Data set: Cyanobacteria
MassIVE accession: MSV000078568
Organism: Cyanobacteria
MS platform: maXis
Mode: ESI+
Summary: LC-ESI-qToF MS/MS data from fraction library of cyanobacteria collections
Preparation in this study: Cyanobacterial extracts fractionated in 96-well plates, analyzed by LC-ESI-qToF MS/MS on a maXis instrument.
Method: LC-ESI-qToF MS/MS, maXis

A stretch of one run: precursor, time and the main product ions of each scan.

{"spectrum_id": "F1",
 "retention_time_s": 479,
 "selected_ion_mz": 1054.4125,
 "productMz": [121.101, 135.050, 165.092, 172.118, 192.146, 196.959, 235.139, 284.977, 285.095, 330.159, 336.127, 374.180, 387.015, 391.240, 406.213, 424.893, 452.227, 494.241, 525.357, 534.902, 633.249, 659.129, 705.214, 733.381, 778.111, 838.519, 858.531, 881.334, 925.403, 928.395, 946.450, 971.253, 975.393, 976.410, 978.452, 1054.417],
 "y": [513, 458, 431, 422, 403, 504, 458, 394, 394, 412, 394, 394, 422, 412, 467, 403, 440, 458, 458, 412, 412, 403, 486, 394, 403, 440, 431, 394, 403, 522, 522, 403, 697, 431, 412, 999]}

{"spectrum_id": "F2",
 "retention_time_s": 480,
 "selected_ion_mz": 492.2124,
 "productMz": [119.081, 129.002, 136.033, 207.139, 215.967, 231.065, 238.148, 251.137, 264.192, 270.021, 283.273, 284.172, 292.890, 295.125, 308.213, 309.211, 313.076, 314.288, 321.081, 322.866, 327.197, 333.080, 343.279, 350.675, 369.200, 396.734, 401.282, 405.195, 415.340, 418.701, 450.467, 476.327, 478.214, 489.803, 490.218, 492.209],
 "y": [78, 74, 98, 80, 74, 68, 80, 72, 72, 92, 87, 70, 81, 104, 111, 68, 72, 102, 72, 74, 76, 92, 87, 74, 150, 113, 80, 70, 74, 76, 98, 68, 70, 115, 104, 999]}

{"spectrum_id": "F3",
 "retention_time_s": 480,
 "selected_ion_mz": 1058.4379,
 "productMz": [108.050, 137.058, 158.994, 213.125, 219.129, 229.983, 288.286, 333.222, 339.206, 353.135, 355.037, 358.130, 377.139, 383.196, 403.674, 448.994, 472.219, 485.725, 493.163, 507.203, 590.308, 652.143, 673.358, 697.131, 698.133, 699.116, 700.148, 777.056, 779.094, 781.070, 781.119, 940.887, 943.428, 979.444, 1055.396, 1058.433],
 "y": [92, 98, 134, 92, 96, 119, 100, 111, 111, 104, 104, 98, 123, 96, 119, 108, 94, 127, 165, 102, 119, 121, 102, 102, 125, 171, 98, 152, 286, 104, 131, 98, 138, 119, 152, 999]}

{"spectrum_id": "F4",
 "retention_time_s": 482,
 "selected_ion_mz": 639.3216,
 "productMz": [136.121, 142.078, 159.065, 174.131, 178.085, 186.954, 213.125, 229.124, 247.098, 256.107, 269.178, 273.890, 282.286, 283.133, 293.196, 304.260, 307.858, 353.273, 356.212, 358.277, 371.272, 435.306, 464.346, 469.179, 479.248, 498.408, 517.709, 533.251, 535.268, 557.374, 579.299, 580.304, 610.289, 637.291, 637.408, 639.315],
 "y": [119, 115, 103, 103, 101, 121, 137, 135, 105, 101, 126, 115, 124, 112, 119, 165, 105, 131, 101, 101, 140, 105, 101, 101, 154, 117, 103, 128, 202, 144, 254, 321, 133, 321, 167, 999]}

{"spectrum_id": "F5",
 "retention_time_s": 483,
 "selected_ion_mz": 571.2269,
 "productMz": [144.094, 145.061, 167.085, 174.024, 179.114, 201.168, 206.996, 214.007, 226.250, 227.098, 232.213, 233.118, 235.069, 245.115, 249.051, 265.209, 287.128, 287.341, 295.706, 304.260, 305.119, 305.248, 347.197, 351.898, 374.084, 377.220, 383.216, 424.106, 429.265, 433.152, 434.190, 489.293, 490.302, 523.594, 569.221, 571.219],
 "y": [63, 67, 62, 56, 70, 63, 58, 56, 58, 65, 66, 63, 53, 58, 55, 58, 58, 63, 56, 82, 65, 56, 60, 57, 65, 57, 63, 61, 82, 57, 55, 153, 166, 70, 935, 999]}

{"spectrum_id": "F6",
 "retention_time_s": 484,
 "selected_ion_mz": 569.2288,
 "productMz": [121.098, 137.058, 165.087, 173.135, 175.075, 213.009, 226.950, 239.007, 253.084, 277.210, 282.287, 287.108, 288.925, 291.145, 301.097, 305.182, 339.096, 361.134, 362.934, 363.236, 374.211, 403.690, 406.726, 407.116, 428.692, 455.193, 457.344, 489.291, 490.300, 517.804, 520.606, 532.225, 534.267, 548.073, 554.235, 569.221],
 "y": [47, 44, 43, 41, 41, 47, 110, 44, 52, 48, 41, 48, 55, 44, 50, 44, 42, 45, 42, 43, 47, 51, 45, 44, 42, 77, 46, 163, 96, 48, 45, 53, 51, 46, 42, 999]}

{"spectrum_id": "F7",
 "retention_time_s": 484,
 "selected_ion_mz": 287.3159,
 "productMz": [96.899, 116.110, 177.159, 185.022, 191.138, 200.993, 201.185, 203.172, 229.235, 246.142, 268.298, 281.014, 285.226, 285.287],
 "y": [617, 617, 587, 691, 573, 646, 749, 602, 587, 602, 999, 602, 866, 411]}

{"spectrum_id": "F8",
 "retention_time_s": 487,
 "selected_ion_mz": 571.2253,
 "productMz": [93.069, 107.969, 127.034, 162.002, 187.147, 188.148, 207.082, 229.040, 257.076, 261.135, 261.157, 264.128, 311.128, 317.252, 327.197, 350.150, 383.294, 457.757, 471.341, 489.294, 490.304, 491.309, 492.211, 493.957, 496.242, 514.946, 515.727, 523.635, 551.301, 553.322, 560.715, 568.356, 569.058, 569.221, 569.315, 571.221],
 "y": [66, 85, 65, 68, 55, 57, 60, 55, 57, 59, 61, 55, 61, 70, 61, 68, 64, 56, 69, 200, 103, 77, 57, 60, 57, 65, 70, 79, 69, 60, 72, 72, 61, 808, 160, 999]}

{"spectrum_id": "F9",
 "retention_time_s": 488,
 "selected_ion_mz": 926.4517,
 "productMz": [239.028, 376.314, 377.167, 377.322, 409.195, 490.205, 493.172, 500.234, 521.207, 553.236, 633.289, 639.290, 655.222, 657.289, 663.343, 677.977, 689.320, 690.313, 707.338, 724.259, 756.267, 757.267, 794.325, 830.427, 876.403, 877.404, 880.448, 895.399, 908.428, 909.428, 909.468, 910.419, 922.012, 923.008, 924.013, 926.440],
 "y": [50, 91, 64, 46, 84, 54, 44, 56, 44, 58, 48, 51, 58, 43, 87, 47, 59, 47, 82, 49, 68, 61, 95, 44, 63, 64, 86, 51, 94, 65, 57, 61, 581, 177, 115, 999]}

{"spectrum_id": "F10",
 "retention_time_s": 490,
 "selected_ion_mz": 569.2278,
 "productMz": [145.100, 146.091, 161.117, 163.058, 164.913, 182.104, 183.129, 207.108, 212.118, 221.193, 229.196, 233.121, 251.197, 257.989, 286.229, 286.319, 288.912, 325.741, 353.214, 361.051, 368.677, 385.209, 405.191, 407.220, 418.262, 477.231, 489.293, 498.496, 527.998, 533.375, 547.481, 552.185, 566.215, 566.365, 567.415, 569.222],
 "y": [92, 105, 97, 95, 90, 112, 95, 95, 95, 101, 99, 95, 92, 101, 90, 103, 146, 127, 90, 112, 101, 90, 105, 107, 101, 92, 477, 116, 146, 105, 97, 101, 107, 105, 92, 999]}

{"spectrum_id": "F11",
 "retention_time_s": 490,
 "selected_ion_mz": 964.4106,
 "productMz": [160.123, 163.111, 173.075, 176.072, 181.128, 213.088, 213.134, 219.135, 226.951, 235.048, 235.097, 245.184, 258.085, 268.150, 278.106, 321.131, 327.226, 368.165, 380.199, 386.167, 389.274, 397.234, 403.050, 406.181, 549.238, 579.282, 735.259, 794.240, 823.409, 829.227, 831.418, 864.324, 902.400, 946.398, 947.418, 964.402],
 "y": [92, 84, 96, 94, 84, 102, 90, 102, 98, 100, 94, 90, 100, 82, 86, 82, 94, 102, 82, 82, 90, 82, 139, 84, 111, 100, 90, 90, 88, 84, 107, 96, 92, 109, 145, 999]}

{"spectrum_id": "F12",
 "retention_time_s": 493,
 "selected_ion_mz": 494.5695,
 "productMz": [89.000, 89.953, 121.101, 125.128, 135.067, 135.118, 139.032, 175.149, 197.963, 213.986, 214.992, 215.984, 221.131, 247.239, 253.093, 270.312, 285.041, 288.925, 295.128, 303.179, 311.661, 324.194, 330.933, 339.217, 357.287, 380.222, 382.157, 403.138, 429.311, 443.118, 446.249, 470.331, 478.230, 479.236, 480.230, 492.217],
 "y": [95, 82, 80, 82, 385, 95, 99, 72, 76, 948, 227, 565, 82, 85, 87, 91, 82, 72, 110, 74, 118, 87, 72, 112, 95, 87, 72, 112, 93, 82, 100, 76, 999, 362, 650, 76]}

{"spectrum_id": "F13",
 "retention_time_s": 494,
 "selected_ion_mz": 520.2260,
 "productMz": [107.088, 109.103, 130.897, 135.069, 149.093, 159.115, 207.102, 215.056, 215.985, 218.993, 227.044, 234.137, 255.136, 269.161, 299.187, 302.061, 345.140, 349.193, 362.656, 395.247, 397.984, 443.789, 453.179, 462.992, 476.340, 499.692, 502.164, 503.235, 507.517, 512.289, 517.369, 517.477, 518.221, 518.318, 518.424, 520.223],
 "y": [96, 61, 70, 63, 73, 72, 77, 63, 70, 67, 69, 63, 80, 85, 72, 78, 114, 66, 84, 81, 73, 66, 73, 69, 80, 82, 66, 75, 65, 77, 92, 63, 868, 136, 63, 999]}

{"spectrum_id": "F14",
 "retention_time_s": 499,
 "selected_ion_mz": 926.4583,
 "productMz": [139.109, 161.046, 182.959, 224.103, 226.959, 229.931, 243.138, 245.121, 254.129, 263.100, 269.939, 300.196, 315.234, 345.206, 409.206, 420.050, 421.303, 443.189, 473.257, 489.213, 506.168, 544.825, 607.342, 613.025, 619.715, 650.837, 651.282, 651.396, 677.980, 743.396, 757.259, 789.976, 790.981, 922.010, 923.015, 924.022],
 "y": [86, 88, 104, 106, 150, 92, 90, 84, 140, 94, 100, 96, 112, 96, 102, 90, 94, 92, 86, 92, 120, 88, 92, 92, 88, 90, 88, 86, 86, 88, 90, 208, 132, 999, 743, 232]}

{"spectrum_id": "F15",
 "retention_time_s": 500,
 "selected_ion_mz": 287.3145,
 "productMz": [105.069, 146.131, 160.123, 163.798, 170.105, 220.935, 241.076, 245.131, 268.313, 269.174, 287.312],
 "y": [175, 167, 196, 220, 159, 147, 196, 171, 175, 179, 999]}

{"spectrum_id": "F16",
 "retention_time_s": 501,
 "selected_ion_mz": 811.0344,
 "productMz": [121.098, 148.045, 162.098, 217.124, 226.950, 254.122, 271.127, 272.138, 273.147, 301.210, 303.101, 331.074, 335.208, 337.078, 337.103, 351.053, 353.052, 354.062, 401.029, 403.034, 416.000, 417.996, 438.113, 451.172, 459.342, 511.096, 729.099, 731.101, 732.115, 747.081, 775.284, 808.527, 809.026, 809.247, 809.468, 811.024],
 "y": [69, 72, 148, 65, 161, 80, 98, 392, 113, 65, 245, 70, 67, 68, 70, 109, 266, 101, 82, 104, 117, 136, 78, 65, 67, 75, 122, 146, 96, 84, 70, 118, 462, 94, 128, 999]}

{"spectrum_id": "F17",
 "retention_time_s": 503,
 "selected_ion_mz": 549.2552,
 "productMz": [119.086, 133.066, 167.149, 170.155, 219.085, 245.118, 250.135, 263.985, 282.169, 293.179, 295.196, 299.191, 347.214, 347.266, 357.185, 366.265, 427.774, 433.233, 446.699, 447.174, 459.261, 460.260, 475.217, 477.257, 488.245, 497.346, 503.248, 504.251, 527.979, 531.235, 533.361, 542.278, 546.326, 547.293, 547.404, 549.251],
 "y": [83, 87, 91, 85, 98, 102, 85, 83, 83, 93, 98, 210, 98, 95, 83, 87, 116, 96, 87, 87, 89, 118, 85, 89, 104, 104, 143, 150, 102, 372, 95, 116, 83, 93, 243, 999]}

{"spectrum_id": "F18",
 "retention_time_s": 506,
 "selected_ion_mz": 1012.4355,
 "productMz": [152.980, 169.113, 181.098, 243.094, 266.081, 271.134, 294.079, 299.193, 339.221, 350.161, 354.153, 387.991, 431.193, 434.269, 451.012, 489.284, 505.264, 530.103, 553.692, 594.236, 641.196, 662.229, 729.189, 811.320, 834.352, 911.378, 912.349, 913.327, 948.370, 950.402, 962.405, 969.412, 970.323, 994.405, 996.412, 1012.422],
 "y": [27, 44, 27, 27, 26, 31, 30, 27, 29, 29, 27, 29, 26, 26, 27, 27, 30, 31, 32, 28, 27, 27, 29, 28, 28, 55, 30, 36, 27, 50, 30, 27, 29, 71, 27, 999]}

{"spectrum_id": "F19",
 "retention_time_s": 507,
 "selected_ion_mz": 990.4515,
 "productMz": [154.123, 172.131, 190.151, 193.079, 231.137, 360.164, 377.174, 391.236, 402.033, 440.102, 502.124, 519.221, 522.174, 523.169, 524.195, 525.223, 540.181, 554.201, 555.186, 557.185, 567.199, 572.202, 573.212, 576.204, 585.208, 617.230, 639.202, 799.311, 823.294, 841.313, 858.328, 941.388, 958.406, 972.433, 973.423, 990.441],
 "y": [79, 101, 58, 64, 62, 109, 59, 74, 108, 86, 69, 76, 93, 64, 123, 78, 130, 130, 86, 82, 81, 187, 114, 58, 81, 98, 64, 57, 70, 81, 95, 65, 67, 75, 121, 999]}

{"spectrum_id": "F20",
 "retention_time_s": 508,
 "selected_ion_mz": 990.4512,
 "productMz": [121.103, 169.100, 219.099, 243.032, 257.044, 279.105, 291.111, 297.125, 355.161, 377.174, 391.229, 392.354, 402.060, 404.071, 409.197, 438.009, 440.103, 446.959, 449.074, 453.195, 472.116, 474.225, 492.180, 519.234, 522.173, 524.187, 554.187, 572.209, 573.219, 580.384, 617.234, 790.318, 820.407, 858.317, 963.450, 990.437],
 "y": [53, 65, 54, 58, 59, 53, 60, 57, 54, 113, 88, 54, 66, 54, 112, 57, 89, 54, 66, 60, 66, 58, 72, 59, 118, 98, 84, 87, 77, 57, 69, 80, 55, 54, 60, 999]}

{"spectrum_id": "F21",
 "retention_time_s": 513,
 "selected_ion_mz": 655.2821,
 "productMz": [121.103, 233.054, 235.085, 249.151, 288.820, 302.165, 334.170, 336.776, 339.048, 339.158, 339.286, 340.054, 340.286, 341.292, 347.261, 357.212, 376.312, 400.147, 409.190, 423.184, 424.233, 439.343, 452.052, 467.197, 488.751, 497.279, 505.226, 524.273, 539.262, 568.262, 569.265, 575.361, 581.252, 611.272, 647.197, 653.331],
 "y": [29, 33, 27, 28, 27, 31, 28, 27, 28, 27, 999, 27, 290, 53, 30, 27, 28, 30, 29, 27, 29, 28, 29, 30, 32, 33, 45, 29, 37, 40, 28, 27, 31, 36, 27, 59]}

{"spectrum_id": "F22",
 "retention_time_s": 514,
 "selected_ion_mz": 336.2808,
 "productMz": [131.001, 141.078, 143.848, 155.176, 178.130, 187.101, 187.132, 189.792, 193.021, 196.140, 229.166, 257.855, 262.110, 268.013, 281.217, 297.214, 297.681, 297.746, 299.224, 302.002, 311.226, 315.036, 317.313, 318.248, 318.756, 333.305, 336.276],
 "y": [54, 64, 41, 49, 75, 58, 95, 58, 78, 68, 46, 51, 56, 46, 79, 56, 47, 47, 70, 47, 49, 50, 46, 50, 51, 57, 999]}

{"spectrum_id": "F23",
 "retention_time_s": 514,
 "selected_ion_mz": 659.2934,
 "productMz": [109.101, 201.174, 205.091, 213.224, 217.004, 226.046, 231.210, 245.050, 248.156, 269.171, 287.199, 288.137, 313.263, 321.180, 332.241, 337.358, 339.285, 340.290, 341.290, 342.207, 342.299, 348.227, 367.153, 393.206, 452.221, 494.377, 505.232, 505.282, 521.105, 577.248, 605.196, 638.050, 655.445, 656.269, 656.309, 659.285],
 "y": [30, 32, 31, 33, 35, 30, 32, 32, 30, 33, 31, 31, 32, 31, 32, 34, 999, 731, 106, 31, 32, 31, 31, 32, 32, 34, 33, 31, 34, 38, 34, 30, 41, 44, 52, 637]}

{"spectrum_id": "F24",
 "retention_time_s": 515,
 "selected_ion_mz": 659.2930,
 "productMz": [121.101, 143.074, 147.115, 171.116, 216.002, 226.954, 227.188, 233.137, 297.231, 299.741, 301.228, 317.212, 337.024, 339.286, 340.291, 341.290, 342.288, 345.033, 379.016, 416.172, 420.176, 422.165, 425.213, 465.161, 488.742, 497.275, 510.799, 527.215, 632.593, 634.431, 642.307, 647.258, 656.405, 657.300, 657.359, 659.286],
 "y": [25, 28, 25, 28, 23, 25, 26, 24, 27, 25, 27, 24, 24, 498, 229, 49, 32, 24, 26, 26, 24, 27, 24, 23, 32, 28, 26, 25, 24, 28, 25, 28, 30, 42, 25, 999]}

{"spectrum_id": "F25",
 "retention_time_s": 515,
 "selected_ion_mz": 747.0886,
 "productMz": [121.105, 146.115, 174.092, 200.892, 215.105, 229.118, 271.129, 273.147, 337.090, 351.056, 352.054, 353.052, 367.062, 371.068, 416.229, 417.017, 418.949, 419.014, 420.005, 457.071, 512.023, 585.236, 665.158, 666.150, 666.220, 667.151, 668.158, 669.159, 712.407, 727.087, 742.355, 744.509, 745.082, 745.265, 745.503, 747.082],
 "y": [21, 20, 20, 20, 20, 20, 26, 48, 75, 139, 30, 74, 21, 29, 20, 82, 21, 85, 21, 22, 20, 46, 86, 46, 24, 75, 25, 22, 20, 32, 23, 24, 544, 22, 32, 999]}

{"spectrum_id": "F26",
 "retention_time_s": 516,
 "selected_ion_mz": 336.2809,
 "productMz": [169.095, 178.127, 199.127, 245.053, 258.277, 259.164, 261.093, 277.147, 281.214, 299.145, 299.297, 317.237, 323.041, 327.053, 336.278],
 "y": [218, 224, 224, 284, 289, 224, 257, 311, 202, 207, 251, 191, 328, 164, 999]}

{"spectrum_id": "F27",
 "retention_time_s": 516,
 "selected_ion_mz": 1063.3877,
 "productMz": [127.023, 148.041, 161.097, 163.108, 197.138, 285.186, 317.198, 337.087, 389.867, 416.931, 425.291, 510.156, 534.189, 604.242, 605.279, 609.728, 610.205, 611.439, 618.299, 631.352, 665.130, 694.645, 744.071, 745.081, 746.089, 747.081, 747.206, 747.488, 748.083, 748.182, 749.081, 750.082, 751.086, 751.421, 752.053, 1063.393],
 "y": [38, 40, 44, 37, 55, 54, 36, 34, 34, 35, 35, 34, 40, 35, 45, 47, 43, 46, 40, 41, 36, 56, 44, 735, 210, 999, 35, 35, 374, 40, 507, 220, 125, 38, 47, 60]}

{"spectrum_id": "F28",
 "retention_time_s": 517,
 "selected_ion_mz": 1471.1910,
 "productMz": [149.059, 173.135, 209.074, 270.976, 303.182, 445.211, 469.308, 554.919, 634.601, 662.239, 726.091, 739.928, 744.297, 744.862, 745.082, 746.084, 746.193, 746.558, 747.079, 748.083, 749.078, 749.236, 749.513, 750.080, 750.138, 751.082, 751.465, 752.114, 753.455, 755.278, 869.111, 1178.433, 1225.152, 1267.372, 1469.183, 1471.205],
 "y": [45, 35, 41, 36, 37, 36, 46, 36, 39, 45, 36, 38, 39, 36, 449, 181, 40, 93, 999, 284, 632, 37, 36, 168, 61, 53, 54, 41, 40, 40, 37, 48, 36, 37, 43, 49]}

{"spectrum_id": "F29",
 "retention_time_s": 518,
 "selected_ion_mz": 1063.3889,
 "productMz": [138.064, 161.129, 207.773, 231.137, 261.099, 263.080, 273.139, 293.060, 334.203, 339.198, 339.279, 341.261, 393.009, 418.994, 494.549, 520.311, 619.908, 667.339, 721.401, 724.682, 737.261, 739.257, 745.088, 746.088, 747.080, 748.086, 749.077, 750.080, 751.083, 751.133, 752.094, 791.381, 891.421, 930.519, 934.129, 1059.471],
 "y": [84, 110, 95, 145, 105, 93, 84, 84, 103, 89, 91, 82, 93, 93, 91, 95, 82, 101, 84, 99, 99, 80, 339, 177, 999, 396, 552, 202, 143, 103, 93, 86, 84, 84, 84, 95]}

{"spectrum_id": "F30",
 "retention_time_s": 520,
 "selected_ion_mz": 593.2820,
 "productMz": [115.115, 119.081, 135.122, 160.068, 187.104, 206.044, 207.025, 210.135, 229.959, 235.140, 249.076, 252.119, 262.174, 273.169, 282.276, 291.227, 313.054, 317.122, 321.673, 350.325, 361.165, 378.830, 433.241, 490.275, 499.212, 513.208, 533.250, 534.264, 536.777, 545.104, 562.891, 567.298, 589.394, 590.404, 591.203, 591.269],
 "y": [203, 217, 240, 194, 208, 222, 190, 190, 190, 190, 231, 190, 227, 231, 190, 199, 190, 203, 208, 217, 240, 222, 208, 213, 203, 199, 999, 643, 231, 194, 300, 217, 222, 236, 240, 305]}

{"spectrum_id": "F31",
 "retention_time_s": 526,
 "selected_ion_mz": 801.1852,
 "productMz": [91.053, 191.110, 226.951, 237.069, 247.010, 293.173, 302.210, 351.056, 351.118, 352.057, 353.054, 354.059, 369.069, 371.058, 372.069, 415.937, 416.011, 417.012, 418.005, 418.998, 419.992, 436.013, 473.176, 492.595, 494.267, 549.210, 641.459, 645.406, 719.303, 764.187, 770.455, 797.246, 797.524, 799.182, 799.520, 801.177],
 "y": [91, 77, 151, 98, 86, 79, 82, 951, 84, 233, 663, 153, 140, 134, 115, 79, 281, 140, 264, 115, 87, 111, 84, 89, 82, 79, 77, 79, 75, 75, 84, 111, 96, 756, 77, 999]}

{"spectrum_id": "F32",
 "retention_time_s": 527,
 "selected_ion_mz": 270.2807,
 "productMz": [158.962, 182.099, 188.082, 194.118, 210.975, 211.797, 235.167, 251.191, 252.132, 270.278],
 "y": [72, 37, 31, 31, 29, 44, 31, 32, 34, 999]}

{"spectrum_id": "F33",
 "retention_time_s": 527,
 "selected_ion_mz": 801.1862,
 "productMz": [193.091, 197.116, 227.104, 231.144, 244.135, 262.155, 281.104, 283.227, 311.166, 336.089, 341.210, 351.058, 352.063, 353.053, 362.933, 372.062, 375.201, 416.005, 417.007, 418.000, 419.004, 425.259, 428.227, 468.253, 517.215, 522.602, 523.225, 614.327, 675.301, 710.332, 786.524, 787.116, 797.236, 799.171, 799.469, 801.177],
 "y": [116, 94, 99, 110, 94, 127, 94, 103, 101, 96, 99, 532, 210, 629, 99, 116, 94, 285, 120, 447, 105, 96, 96, 99, 96, 105, 99, 103, 96, 118, 107, 96, 107, 592, 160, 999]}

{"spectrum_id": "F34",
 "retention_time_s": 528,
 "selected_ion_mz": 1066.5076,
 "productMz": [157.096, 185.111, 203.067, 248.081, 249.164, 271.157, 280.177, 323.038, 337.153, 343.217, 345.174, 353.060, 387.239, 390.189, 412.203, 448.345, 456.825, 475.342, 508.275, 515.246, 516.243, 516.745, 533.252, 534.257, 534.428, 535.255, 536.266, 538.286, 539.298, 564.217, 574.159, 575.309, 629.129, 753.284, 872.442, 891.389],
 "y": [59, 49, 53, 47, 55, 52, 68, 49, 49, 46, 52, 49, 50, 53, 49, 51, 47, 58, 51, 73, 52, 62, 999, 493, 47, 124, 62, 50, 52, 49, 58, 52, 50, 46, 60, 47]}

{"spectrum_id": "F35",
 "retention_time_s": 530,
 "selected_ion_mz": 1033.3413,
 "productMz": [161.091, 208.106, 273.153, 284.074, 288.923, 312.136, 339.191, 423.246, 473.980, 564.292, 575.323, 575.953, 595.288, 596.295, 606.386, 625.241, 632.277, 637.302, 638.297, 642.199, 643.203, 661.210, 675.373, 702.256, 703.252, 704.261, 770.830, 951.413, 952.404, 953.417, 972.311, 974.300, 975.139, 1010.688, 1031.329, 1033.328],
 "y": [100, 98, 87, 90, 108, 90, 120, 92, 100, 94, 85, 92, 258, 118, 102, 100, 94, 153, 128, 114, 102, 112, 100, 102, 140, 104, 110, 142, 90, 96, 118, 124, 87, 90, 919, 999]}

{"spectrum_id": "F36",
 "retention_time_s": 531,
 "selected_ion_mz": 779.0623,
 "productMz": [175.115, 192.113, 226.954, 271.132, 273.147, 303.096, 305.115, 351.058, 352.054, 353.050, 369.050, 383.024, 385.027, 386.037, 387.250, 395.021, 417.007, 418.008, 419.013, 447.983, 448.984, 449.992, 450.986, 697.123, 698.130, 699.125, 700.117, 701.137, 759.073, 760.058, 773.666, 776.564, 777.053, 777.346, 777.470, 779.053],
 "y": [17, 14, 15, 31, 23, 22, 19, 33, 44, 44, 14, 24, 41, 16, 19, 20, 26, 20, 23, 14, 46, 19, 56, 48, 20, 47, 23, 17, 29, 22, 15, 19, 346, 20, 16, 999]}

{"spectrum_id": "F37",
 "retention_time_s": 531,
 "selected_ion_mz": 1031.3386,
 "productMz": [146.105, 165.127, 189.090, 226.958, 233.075, 239.240, 269.079, 345.184, 391.901, 431.192, 523.598, 536.339, 576.244, 577.267, 581.295, 595.288, 597.295, 604.784, 609.443, 620.293, 637.301, 638.307, 650.187, 659.239, 669.264, 670.267, 678.764, 702.243, 703.254, 704.266, 779.073, 891.388, 912.431, 958.370, 971.325, 1031.324],
 "y": [77, 71, 75, 72, 87, 69, 79, 71, 71, 71, 71, 77, 71, 80, 83, 196, 99, 90, 83, 130, 175, 135, 87, 69, 109, 75, 69, 107, 321, 176, 91, 93, 75, 75, 71, 999]}

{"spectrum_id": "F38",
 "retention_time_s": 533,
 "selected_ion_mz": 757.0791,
 "productMz": [121.099, 125.050, 127.034, 134.120, 137.991, 147.148, 152.006, 157.098, 158.107, 158.992, 159.112, 182.116, 201.176, 219.034, 225.021, 247.132, 249.019, 249.145, 279.116, 281.120, 290.982, 292.987, 304.209, 313.086, 314.098, 344.002, 357.102, 393.017, 394.021, 395.014, 396.027, 397.017, 427.004, 431.016, 741.585, 757.071],
 "y": [150, 92, 92, 90, 85, 90, 85, 90, 85, 90, 85, 102, 90, 89, 129, 237, 87, 149, 145, 100, 130, 334, 85, 100, 129, 94, 87, 800, 177, 999, 115, 162, 120, 87, 90, 460]}

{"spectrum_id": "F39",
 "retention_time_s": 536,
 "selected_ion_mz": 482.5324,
 "productMz": [187.115, 194.082, 254.284, 259.276, 277.180, 279.215, 283.320, 287.307, 291.808, 293.186, 296.330, 300.186, 331.129, 333.272, 345.277, 366.315, 407.321, 413.254, 413.748, 428.210, 442.130, 443.265, 449.429, 453.213, 456.051, 464.510, 467.534, 478.754, 479.333, 479.822, 480.227, 480.303, 480.543, 482.529],
 "y": [91, 69, 135, 95, 71, 87, 73, 79, 83, 77, 85, 123, 79, 83, 69, 69, 83, 105, 95, 127, 79, 71, 73, 69, 69, 149, 99, 71, 101, 119, 105, 95, 309, 999]}

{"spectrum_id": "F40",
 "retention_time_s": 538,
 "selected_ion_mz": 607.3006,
 "productMz": [135.115, 151.073, 157.962, 159.120, 163.070, 210.089, 226.942, 263.110, 325.218, 327.161, 327.233, 339.294, 351.070, 389.207, 402.080, 404.916, 429.265, 447.217, 453.725, 460.227, 461.230, 492.260, 500.747, 505.215, 505.260, 516.252, 519.230, 519.260, 530.254, 533.253, 534.252, 535.272, 536.273, 547.234, 604.412, 605.424],
 "y": [188, 188, 206, 224, 233, 228, 193, 193, 197, 260, 188, 228, 251, 246, 193, 242, 215, 197, 224, 193, 260, 331, 224, 246, 215, 215, 296, 211, 206, 999, 323, 739, 412, 197, 202, 233]}
